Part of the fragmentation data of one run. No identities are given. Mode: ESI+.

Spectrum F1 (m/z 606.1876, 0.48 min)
126.078 Th / 197; 128.046 Th / 120; 131.033 Th / 86; 141.018 Th / 98; 144.062 Th / 50; 159.028 Th / 142; 172.072 Th / 908; 173.073 Th / 110; 348.102 Th / 999; 349.104 Th / 212

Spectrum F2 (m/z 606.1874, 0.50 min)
113.022 Th / 88; 126.078 Th / 159; 128.046 Th / 94; 141.019 Th / 78; 159.031 Th / 62; 172.072 Th / 999; 173.073 Th / 111; 217.117 Th / 51; 348.103 Th / 977; 349.106 Th / 175

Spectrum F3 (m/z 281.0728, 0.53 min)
109.054 Th / 44; 110.036 Th / 57; 110.989 Th / 43; 120.081 Th / 40; 135.031 Th / 132; 139.053 Th / 41; 152.057 Th / 999; 153.040 Th / 143; 155.082 Th / 40; 208.017 Th / 51

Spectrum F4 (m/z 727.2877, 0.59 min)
121.027 Th / 134; 126.056 Th / 132; 167.033 Th / 343; 196.062 Th / 138; 197.047 Th / 214; 204.086 Th / 241; 217.117 Th / 968; 274.092 Th / 999; 292.102 Th / 348; 506.243 Th / 331

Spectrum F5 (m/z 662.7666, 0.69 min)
121.026 Th / 269; 167.034 Th / 293; 186.076 Th / 269; 189.089 Th / 286; 189.123 Th / 374; 197.044 Th / 446; 204.088 Th / 518; 274.091 Th / 999; 292.099 Th / 393; 377.205 Th / 252

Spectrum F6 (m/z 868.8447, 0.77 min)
167.032 Th / 312; 186.075 Th / 282; 204.086 Th / 467; 256.082 Th / 224; 274.091 Th / 999; 292.100 Th / 313; 555.238 Th / 359; 556.247 Th / 253; 573.251 Th / 318; 789.365 Th / 387

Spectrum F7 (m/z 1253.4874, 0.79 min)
186.075 Th / 422; 204.086 Th / 989; 274.092 Th / 999; 292.101 Th / 527; 306.166 Th / 451; 366.137 Th / 220; 495.182 Th / 612; 509.243 Th / 302; 657.234 Th / 217; 800.338 Th / 289

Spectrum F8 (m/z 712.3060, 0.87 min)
121.028 Th / 252; 167.034 Th / 366; 196.060 Th / 177; 197.046 Th / 290; 204.086 Th / 198; 274.092 Th / 999; 292.103 Th / 274; 476.282 Th / 487; 679.361 Th / 774; 680.361 Th / 250

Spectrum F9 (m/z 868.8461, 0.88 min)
167.033 Th / 297; 197.044 Th / 245; 204.086 Th / 274; 217.118 Th / 316; 256.083 Th / 224; 274.091 Th / 999; 292.102 Th / 415; 555.241 Th / 209; 573.250 Th / 395; 789.363 Th / 351

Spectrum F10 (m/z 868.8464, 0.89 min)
167.034 Th / 234; 186.075 Th / 162; 197.045 Th / 173; 204.087 Th / 303; 256.082 Th / 157; 274.092 Th / 999; 292.102 Th / 274; 555.239 Th / 226; 573.251 Th / 266; 789.365 Th / 350

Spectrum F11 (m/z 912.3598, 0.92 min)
167.032 Th / 184; 197.040 Th / 132; 204.088 Th / 247; 274.092 Th / 999; 292.103 Th / 360; 603.291 Th / 133; 642.267 Th / 175; 660.283 Th / 356; 876.390 Th / 293; 877.395 Th / 125

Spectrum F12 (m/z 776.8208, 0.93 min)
126.055 Th / 186; 138.054 Th / 172; 167.033 Th / 200; 204.087 Th / 343; 256.081 Th / 188; 274.093 Th / 999; 292.101 Th / 308; 399.185 Th / 218; 417.197 Th / 178; 605.311 Th / 446

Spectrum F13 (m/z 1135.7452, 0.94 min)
138.056 Th / 288; 168.065 Th / 277; 186.076 Th / 216; 204.086 Th / 999; 274.091 Th / 906; 292.102 Th / 317; 366.139 Th / 724; 367.144 Th / 161; 528.187 Th / 138; 657.231 Th / 237

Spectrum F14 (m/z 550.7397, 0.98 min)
121.029 Th / 232; 138.054 Th / 149; 140.073 Th / 284; 186.075 Th / 246; 197.043 Th / 302; 212.101 Th / 207; 214.071 Th / 177; 215.139 Th / 999; 274.090 Th / 314; 426.235 Th / 205

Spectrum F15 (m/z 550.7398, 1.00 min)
121.028 Th / 221; 136.038 Th / 215; 184.110 Th / 252; 186.077 Th / 184; 197.045 Th / 216; 202.121 Th / 313; 212.101 Th / 199; 215.139 Th / 999; 216.141 Th / 200; 274.094 Th / 186

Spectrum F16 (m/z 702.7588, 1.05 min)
167.034 Th / 378; 179.033 Th / 292; 186.075 Th / 322; 197.045 Th / 626; 204.085 Th / 305; 256.080 Th / 258; 274.092 Th / 999; 399.185 Th / 363; 435.207 Th / 339; 660.272 Th / 375

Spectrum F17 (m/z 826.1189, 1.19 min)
146.060 Th / 34; 159.094 Th / 31; 188.070 Th / 490; 189.073 Th / 84; 205.095 Th / 179; 206.106 Th / 33; 274.090 Th / 37; 540.011 Th / 35; 622.028 Th / 999; 623.031 Th / 210

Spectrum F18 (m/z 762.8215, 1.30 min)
138.056 Th / 337; 167.034 Th / 171; 197.044 Th / 201; 201.124 Th / 182; 204.086 Th / 237; 274.091 Th / 999; 275.101 Th / 190; 292.102 Th / 362; 460.244 Th / 178; 577.311 Th / 262

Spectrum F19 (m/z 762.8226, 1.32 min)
167.034 Th / 166; 197.045 Th / 198; 204.084 Th / 286; 256.080 Th / 194; 274.092 Th / 999; 292.104 Th / 378; 442.230 Th / 185; 460.237 Th / 214; 461.246 Th / 175; 577.315 Th / 417

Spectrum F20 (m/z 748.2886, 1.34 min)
167.033 Th / 349; 179.034 Th / 396; 186.075 Th / 238; 204.085 Th / 656; 238.075 Th / 232; 274.092 Th / 999; 300.117 Th / 335; 316.100 Th / 473; 399.188 Th / 343; 506.241 Th / 310

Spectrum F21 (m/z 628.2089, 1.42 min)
106.064 Th / 286; 174.056 Th / 281; 175.087 Th / 529; 189.069 Th / 338; 191.084 Th / 365; 261.103 Th / 385; 279.117 Th / 313; 307.109 Th / 999; 308.115 Th / 365; 324.136 Th / 969

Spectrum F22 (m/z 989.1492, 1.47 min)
151.086 Th / 98; 160.041 Th / 95; 174.058 Th / 93; 175.085 Th / 115; 191.085 Th / 106; 279.115 Th / 127; 307.111 Th / 347; 324.137 Th / 999; 325.140 Th / 158; 368.125 Th / 211

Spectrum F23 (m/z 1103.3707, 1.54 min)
175.085 Th / 66; 209.093 Th / 91; 307.111 Th / 254; 308.113 Th / 51; 324.137 Th / 999; 325.140 Th / 220; 326.135 Th / 74; 368.127 Th / 784; 369.129 Th / 185; 370.127 Th / 70

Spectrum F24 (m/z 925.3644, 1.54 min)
174.058 Th / 159; 204.087 Th / 156; 274.092 Th / 246; 292.103 Th / 187; 307.109 Th / 387; 324.136 Th / 999; 325.140 Th / 166; 368.126 Th / 142; 534.276 Th / 447; 535.278 Th / 166

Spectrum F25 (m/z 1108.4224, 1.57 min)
186.077 Th / 183; 204.087 Th / 309; 274.091 Th / 226; 292.102 Th / 273; 307.111 Th / 328; 324.137 Th / 999; 325.138 Th / 228; 368.127 Th / 407; 534.277 Th / 426; 535.279 Th / 119

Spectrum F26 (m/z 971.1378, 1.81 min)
106.065 Th / 280; 160.043 Th / 137; 174.055 Th / 154; 192.048 Th / 183; 211.071 Th / 35; 333.089 Th / 32; 350.116 Th / 321; 351.119 Th / 59; 622.029 Th / 999; 623.031 Th / 158

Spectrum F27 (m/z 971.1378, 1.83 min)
106.065 Th / 272; 160.042 Th / 176; 174.055 Th / 179; 192.048 Th / 210; 333.090 Th / 53; 350.116 Th / 328; 351.119 Th / 60; 622.029 Th / 999; 623.032 Th / 183; 624.033 Th / 35

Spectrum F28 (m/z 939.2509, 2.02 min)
160.042 Th / 999; 191.082 Th / 241; 201.065 Th / 222; 241.033 Th / 262; 333.090 Th / 540; 350.116 Th / 370; 431.106 Th / 492; 441.088 Th / 512; 631.163 Th / 687; 790.199 Th / 256

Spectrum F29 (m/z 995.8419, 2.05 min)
160.043 Th / 999; 161.047 Th / 108; 191.083 Th / 106; 335.231 Th / 112; 350.116 Th / 379; 460.252 Th / 182; 478.262 Th / 233; 480.266 Th / 131; 514.282 Th / 124; 550.194 Th / 147

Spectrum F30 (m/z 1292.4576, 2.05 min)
160.043 Th / 879; 191.082 Th / 168; 350.115 Th / 999; 351.118 Th / 167; 462.265 Th / 289; 463.267 Th / 121; 478.259 Th / 231; 480.274 Th / 203; 481.274 Th / 125; 498.286 Th / 157

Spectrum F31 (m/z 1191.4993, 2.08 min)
337.253 Th / 107; 462.267 Th / 999; 463.269 Th / 283; 480.276 Th / 696; 481.280 Th / 211; 498.287 Th / 620; 499.290 Th / 167; 516.298 Th / 148; 1013.573 Th / 119; 1031.586 Th / 123

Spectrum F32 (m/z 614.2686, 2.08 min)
126.021 Th / 107; 208.063 Th / 92; 227.142 Th / 108; 319.241 Th / 135; 337.251 Th / 400; 338.254 Th / 96; 462.265 Th / 999; 463.269 Th / 335; 464.265 Th / 87; 480.276 Th / 182

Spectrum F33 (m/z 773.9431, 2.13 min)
126.022 Th / 563; 337.252 Th / 310; 338.254 Th / 75; 355.261 Th / 195; 462.266 Th / 670; 463.269 Th / 176; 480.276 Th / 999; 481.279 Th / 317; 482.278 Th / 95; 498.285 Th / 151

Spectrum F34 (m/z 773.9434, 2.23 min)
227.143 Th / 49; 319.241 Th / 50; 337.252 Th / 255; 338.256 Th / 74; 462.266 Th / 999; 463.269 Th / 270; 464.267 Th / 73; 480.276 Th / 257; 481.280 Th / 103; 498.286 Th / 135

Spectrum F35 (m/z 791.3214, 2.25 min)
106.065 Th / 156; 160.044 Th / 168; 319.242 Th / 213; 324.137 Th / 182; 333.089 Th / 383; 337.251 Th / 499; 338.256 Th / 145; 462.265 Th / 999; 463.271 Th / 307; 540.193 Th / 145

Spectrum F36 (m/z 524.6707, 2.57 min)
106.065 Th / 364; 114.037 Th / 316; 160.043 Th / 999; 161.045 Th / 103; 173.071 Th / 152; 201.066 Th / 228; 213.066 Th / 122; 259.070 Th / 237; 333.089 Th / 414; 334.092 Th / 114

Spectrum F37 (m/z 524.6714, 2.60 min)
106.065 Th / 383; 114.037 Th / 298; 160.043 Th / 999; 163.086 Th / 129; 173.070 Th / 110; 191.082 Th / 108; 201.067 Th / 201; 213.066 Th / 100; 259.071 Th / 220; 333.090 Th / 412

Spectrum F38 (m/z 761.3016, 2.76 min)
125.000 Th / 39; 184.074 Th / 892; 185.074 Th / 54; 186.078 Th / 45; 299.139 Th / 999; 300.141 Th / 187; 301.147 Th / 29; 457.161 Th / 49; 475.170 Th / 406; 476.173 Th / 105

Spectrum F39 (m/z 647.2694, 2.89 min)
190.088 Th / 89; 255.113 Th / 111; 286.128 Th / 92; 299.139 Th / 999; 300.140 Th / 183; 301.117 Th / 109; 327.129 Th / 91; 441.165 Th / 104; 443.179 Th / 145; 647.269 Th / 304

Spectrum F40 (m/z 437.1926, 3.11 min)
130.032 Th / 84; 130.067 Th / 86; 147.054 Th / 84; 152.092 Th / 86; 160.035 Th / 94; 187.150 Th / 90; 227.921 Th / 84; 259.130 Th / 122; 303.125 Th / 94; 437.192 Th / 999

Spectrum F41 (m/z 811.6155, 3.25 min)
104.107 Th / 249; 184.074 Th / 848; 185.076 Th / 52; 476.313 Th / 102; 477.317 Th / 24; 494.323 Th / 999; 495.327 Th / 275; 496.330 Th / 59

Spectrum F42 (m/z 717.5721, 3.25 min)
137.132 Th / 113; 184.073 Th / 405; 282.278 Th / 179; 283.278 Th / 87; 300.286 Th / 424; 318.300 Th / 999; 319.304 Th / 349; 362.932 Th / 96; 457.230 Th / 130; 501.305 Th / 111

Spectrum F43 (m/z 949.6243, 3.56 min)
104.107 Th / 117; 184.074 Th / 305; 478.328 Th / 64; 496.339 Th / 999; 497.343 Th / 269; 498.345 Th / 42

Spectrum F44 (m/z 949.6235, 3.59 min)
104.107 Th / 143; 184.073 Th / 425; 185.078 Th / 42; 258.110 Th / 28; 478.329 Th / 47; 479.332 Th / 32; 496.339 Th / 999; 497.342 Th / 310; 498.344 Th / 50

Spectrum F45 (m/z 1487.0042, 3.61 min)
104.107 Th / 89; 184.073 Th / 115; 478.328 Th / 31; 496.340 Th / 999; 497.343 Th / 219; 498.345 Th / 37; 599.439 Th / 30; 991.670 Th / 402; 992.674 Th / 224; 993.678 Th / 70

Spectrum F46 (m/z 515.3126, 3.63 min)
86.096 Th / 39; 104.106 Th / 529; 146.981 Th / 296; 184.074 Th / 39; 216.979 Th / 52; 313.273 Th / 303; 314.277 Th / 40; 459.248 Th / 999; 460.250 Th / 167; 478.328 Th / 70

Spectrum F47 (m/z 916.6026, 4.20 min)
104.108 Th / 63; 184.073 Th / 999; 185.078 Th / 52; 341.308 Th / 38; 465.233 Th / 36; 506.358 Th / 82; 524.370 Th / 479; 525.375 Th / 137; 526.289 Th / 91; 546.352 Th / 30

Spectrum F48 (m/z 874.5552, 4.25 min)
155.009 Th / 93; 216.064 Th / 80; 310.307 Th / 121; 341.303 Th / 999; 342.310 Th / 274; 343.309 Th / 53; 421.272 Th / 121; 464.313 Th / 168; 482.322 Th / 322; 483.328 Th / 95

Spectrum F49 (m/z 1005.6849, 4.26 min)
104.107 Th / 124; 184.074 Th / 274; 506.359 Th / 51; 524.370 Th / 999; 525.373 Th / 267; 526.377 Th / 47

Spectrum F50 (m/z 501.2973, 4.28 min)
120.965 Th / 140; 145.997 Th / 78; 195.001 Th / 202; 228.976 Th / 80; 341.303 Th / 617; 342.304 Th / 89; 381.292 Th / 69; 443.249 Th / 170; 461.260 Th / 999; 462.266 Th / 114

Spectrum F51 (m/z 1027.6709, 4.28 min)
104.106 Th / 336; 184.074 Th / 89; 487.280 Th / 350; 488.278 Th / 105; 524.369 Th / 97; 525.373 Th / 63; 546.244 Th / 40; 546.353 Th / 999; 547.356 Th / 333; 548.362 Th / 69

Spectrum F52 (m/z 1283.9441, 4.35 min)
104.107 Th / 64; 184.074 Th / 999; 185.077 Th / 72; 524.370 Th / 406; 525.371 Th / 112; 546.356 Th / 54; 758.560 Th / 70; 760.582 Th / 236; 761.587 Th / 104; 1283.945 Th / 117

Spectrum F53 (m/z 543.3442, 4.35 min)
86.097 Th / 27; 95.087 Th / 30; 104.107 Th / 403; 146.982 Th / 271; 247.204 Th / 30; 341.305 Th / 249; 369.335 Th / 22; 443.254 Th / 27; 487.279 Th / 999; 488.283 Th / 122

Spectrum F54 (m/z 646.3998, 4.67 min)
165.092 Th / 41; 166.093 Th / 35; 187.071 Th / 24; 199.021 Th / 155; 468.355 Th / 25; 469.364 Th / 999; 470.367 Th / 370; 471.372 Th / 71; 627.385 Th / 32; 646.396 Th / 59

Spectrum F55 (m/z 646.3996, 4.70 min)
163.000 Th / 22; 165.091 Th / 60; 184.071 Th / 25; 187.074 Th / 22; 199.022 Th / 158; 469.364 Th / 999; 470.368 Th / 336; 471.370 Th / 67; 628.400 Th / 23; 646.398 Th / 51

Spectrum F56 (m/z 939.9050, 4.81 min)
100.110 Th / 216; 144.103 Th / 471; 145.105 Th / 115; 146.982 Th / 190; 165.051 Th / 107; 165.091 Th / 999; 166.094 Th / 164; 337.233 Th / 109; 337.269 Th / 113; 478.331 Th / 87

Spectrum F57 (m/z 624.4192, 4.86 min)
165.091 Th / 688; 166.094 Th / 70; 393.969 Th / 71; 415.971 Th / 35; 455.988 Th / 32; 475.994 Th / 40; 477.987 Th / 65; 540.005 Th / 190; 558.015 Th / 58; 622.028 Th / 999

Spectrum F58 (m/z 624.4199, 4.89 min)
165.092 Th / 112; 393.967 Th / 46; 413.974 Th / 29; 455.988 Th / 47; 475.992 Th / 54; 477.989 Th / 77; 540.007 Th / 172; 541.009 Th / 31; 558.018 Th / 65; 622.029 Th / 999

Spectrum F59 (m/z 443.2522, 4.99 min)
86.098 Th / 145; 137.098 Th / 218; 157.120 Th / 129; 165.090 Th / 324; 176.991 Th / 397; 184.074 Th / 132; 245.217 Th / 122; 300.318 Th / 119; 330.204 Th / 139; 443.251 Th / 999

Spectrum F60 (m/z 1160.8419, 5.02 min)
146.982 Th / 214; 577.521 Th / 96; 599.502 Th / 154; 600.501 Th / 93; 723.491 Th / 321; 724.494 Th / 117; 780.544 Th / 157; 782.564 Th / 999; 783.566 Th / 518; 784.574 Th / 161

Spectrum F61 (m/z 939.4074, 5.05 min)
83.051 Th / 105; 100.074 Th / 289; 144.101 Th / 343; 162.114 Th / 107; 165.091 Th / 999; 166.094 Th / 145; 179.107 Th / 101; 299.174 Th / 84; 337.270 Th / 136; 782.567 Th / 80

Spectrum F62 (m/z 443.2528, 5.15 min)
102.091 Th / 430; 119.049 Th / 138; 136.076 Th / 445; 165.055 Th / 404; 176.992 Th / 565; 283.265 Th / 313; 340.321 Th / 339; 341.326 Th / 160; 440.426 Th / 259; 443.249 Th / 999

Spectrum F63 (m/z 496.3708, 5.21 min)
86.095 Th / 100; 98.983 Th / 152; 104.109 Th / 264; 184.073 Th / 999; 267.213 Th / 84; 296.294 Th / 82; 314.240 Th / 79; 385.099 Th / 82; 477.230 Th / 110; 478.347 Th / 82

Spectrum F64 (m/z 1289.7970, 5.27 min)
138.054 Th / 98; 144.068 Th / 87; 184.068 Th / 94; 186.076 Th / 499; 187.080 Th / 70; 204.086 Th / 877; 366.138 Th / 999; 367.145 Th / 267; 368.141 Th / 77; 782.567 Th / 135

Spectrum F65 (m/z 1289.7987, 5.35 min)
126.057 Th / 99; 184.073 Th / 105; 186.076 Th / 410; 187.079 Th / 102; 204.086 Th / 772; 205.089 Th / 97; 366.138 Th / 999; 367.141 Th / 297; 600.565 Th / 99; 782.557 Th / 109

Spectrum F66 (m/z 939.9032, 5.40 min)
83.052 Th / 107; 85.029 Th / 107; 100.113 Th / 241; 144.099 Th / 157; 155.120 Th / 115; 165.090 Th / 999; 337.274 Th / 222; 448.139 Th / 123; 502.282 Th / 125; 782.555 Th / 152

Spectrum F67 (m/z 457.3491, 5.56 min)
95.083 Th / 83; 106.065 Th / 52; 120.968 Th / 61; 147.117 Th / 52; 151.091 Th / 54; 155.016 Th / 54; 165.094 Th / 52; 219.083 Th / 83; 259.114 Th / 66; 457.349 Th / 999

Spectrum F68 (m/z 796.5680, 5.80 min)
86.094 Th / 65; 109.102 Th / 72; 146.981 Th / 339; 162.958 Th / 70; 184.073 Th / 999; 185.077 Th / 67; 613.483 Th / 156; 614.488 Th / 154; 615.484 Th / 89; 737.477 Th / 137

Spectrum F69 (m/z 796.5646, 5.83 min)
146.982 Th / 344; 162.956 Th / 56; 184.073 Th / 999; 185.075 Th / 78; 194.061 Th / 97; 613.479 Th / 160; 617.464 Th / 54; 625.526 Th / 66; 737.479 Th / 166; 794.570 Th / 57

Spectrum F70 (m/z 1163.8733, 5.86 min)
146.982 Th / 173; 184.074 Th / 999; 600.505 Th / 164; 723.496 Th / 249; 724.494 Th / 142; 760.579 Th / 220; 780.546 Th / 147; 782.564 Th / 624; 783.573 Th / 375; 809.582 Th / 167

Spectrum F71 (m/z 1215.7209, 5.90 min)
168.067 Th / 150; 184.075 Th / 268; 186.076 Th / 316; 204.088 Th / 786; 366.140 Th / 999; 367.143 Th / 183; 508.467 Th / 93; 509.484 Th / 131; 780.558 Th / 91; 782.555 Th / 105

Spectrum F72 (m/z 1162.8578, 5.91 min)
146.981 Th / 445; 184.072 Th / 992; 599.498 Th / 196; 723.493 Th / 271; 724.497 Th / 129; 753.589 Th / 107; 782.568 Th / 999; 783.569 Th / 400; 784.577 Th / 299; 806.545 Th / 161

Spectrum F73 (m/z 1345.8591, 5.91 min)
138.054 Th / 112; 146.981 Th / 102; 184.069 Th / 84; 186.078 Th / 285; 187.078 Th / 104; 204.087 Th / 778; 205.088 Th / 91; 366.140 Th / 999; 367.139 Th / 237; 782.559 Th / 163

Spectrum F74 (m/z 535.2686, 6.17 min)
203.015 Th / 90; 224.243 Th / 96; 236.215 Th / 101; 236.237 Th / 396; 262.247 Th / 216; 264.267 Th / 216; 265.271 Th / 120; 476.259 Th / 103; 507.265 Th / 114; 535.268 Th / 999

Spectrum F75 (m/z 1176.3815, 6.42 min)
146.980 Th / 175; 184.073 Th / 999; 185.070 Th / 159; 623.487 Th / 170; 723.491 Th / 207; 782.567 Th / 608; 783.564 Th / 264; 806.566 Th / 221; 807.573 Th / 161; 808.583 Th / 156

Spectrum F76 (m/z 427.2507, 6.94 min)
165.089 Th / 978; 177.091 Th / 393; 197.011 Th / 342; 213.006 Th / 323; 229.002 Th / 380; 231.019 Th / 410; 232.997 Th / 820; 247.012 Th / 999; 248.990 Th / 342; 427.249 Th / 419

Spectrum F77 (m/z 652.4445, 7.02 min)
176.109 Th / 42; 178.124 Th / 41; 184.074 Th / 53; 188.111 Th / 27; 218.154 Th / 964; 219.158 Th / 178; 266.286 Th / 39; 435.299 Th / 999; 436.301 Th / 350; 437.308 Th / 61

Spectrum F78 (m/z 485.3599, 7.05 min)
85.031 Th / 127; 139.152 Th / 59; 184.073 Th / 46; 210.122 Th / 66; 382.331 Th / 51; 483.354 Th / 95; 485.361 Th / 999

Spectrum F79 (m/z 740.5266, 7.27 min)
146.985 Th / 151; 184.074 Th / 999; 313.250 Th / 87; 313.275 Th / 122; 557.454 Th / 80; 558.459 Th / 85; 599.504 Th / 181; 603.536 Th / 132; 681.444 Th / 120; 740.524 Th / 73

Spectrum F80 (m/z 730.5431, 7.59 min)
96.093 Th / 26; 124.999 Th / 53; 146.982 Th / 31; 165.090 Th / 119; 184.036 Th / 36; 184.073 Th / 999; 185.076 Th / 33; 282.276 Th / 113; 283.281 Th / 38; 668.486 Th / 33

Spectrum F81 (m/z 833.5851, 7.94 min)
146.981 Th / 392; 184.074 Th / 999; 646.490 Th / 174; 647.494 Th / 167; 649.511 Th / 148; 650.518 Th / 125; 773.508 Th / 123; 829.556 Th / 125; 830.545 Th / 130; 833.589 Th / 143

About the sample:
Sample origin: Mus musculus
Instrument: impact
Study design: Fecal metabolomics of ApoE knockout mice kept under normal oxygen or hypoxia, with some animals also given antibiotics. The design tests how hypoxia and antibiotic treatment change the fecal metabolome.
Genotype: ApoE knockout
Material: feces
Project: ApoE-Knockout Mice Hypoxia Antibiotics
